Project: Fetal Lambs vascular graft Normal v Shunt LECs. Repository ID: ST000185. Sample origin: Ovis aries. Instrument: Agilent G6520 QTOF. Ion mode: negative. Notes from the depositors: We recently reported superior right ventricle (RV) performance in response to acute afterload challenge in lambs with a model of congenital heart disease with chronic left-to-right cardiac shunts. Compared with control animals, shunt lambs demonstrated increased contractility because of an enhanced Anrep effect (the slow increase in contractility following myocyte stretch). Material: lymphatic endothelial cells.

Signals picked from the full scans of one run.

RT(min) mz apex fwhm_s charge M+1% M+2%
29.35 438.856 1.5e3 53 - - -
29.37 269.245 8.6e2 25 - - -
29.38 414.847 1.3e3 18 - - -
29.38 185.153 7.9e2 54 - - -
29.40 350.847 8.8e2 34 - - -
29.40 544.961 8.2e2 16 - - -
29.42 267.148 8.3e2 17 - - -
29.43 436.862 1.5e3 63 - - -
29.43 807.990 1.2e3 137 - - -
29.43 994.038 1.1e3 10 - - -
29.43 361.010 1.0e3 6 - - -
29.43 234.921 1.0e3 28 - - -
29.43 396.215 9.2e2 20 - - -
29.43 867.003 8.3e2 52 - - -
29.43 496.881 8.0e2 13 - - -
29.45 253.026 8.7e2 14 - - -
29.47 208.071 1.2e3 29 - - -
29.47 177.039 9.4e2 20 - - -
29.47 233.925 8.8e2 43 - - -
29.50 293.182 1.4e3 16 - - -
29.50 297.155 1.1e3 15 - - -
29.53 280.236 1.2e3 28 - - -
29.53 203.008 1.0e3 10 - - -
29.53 402.980 8.5e2 17 - - -
29.53 969.012 8.2e2 12 - - -
29.53 358.878 8.2e2 11 - - -
29.55 286.915 1.1e3 11 - - -
29.55 402.970 1.0e3 7 - - -
29.55 476.839 9.6e2 37 - - -
29.55 250.019 8.2e2 9 - - -
29.55 475.845 7.8e2 4 - - -
29.55 430.962 7.6e2 16 - - -
29.57 174.953 1.1e3 13 - - -
29.57 161.003 9.6e2 74 - - -
29.57 486.938 8.5e2 12 - - -
29.57 210.928 8.1e2 21 - - -
29.58 235.183 1.1e3 13 - - -
29.58 456.837 9.4e2 4 - - -
29.58 443.254 8.1e2 33 - - -
29.58 198.961 7.8e2 27 - - -
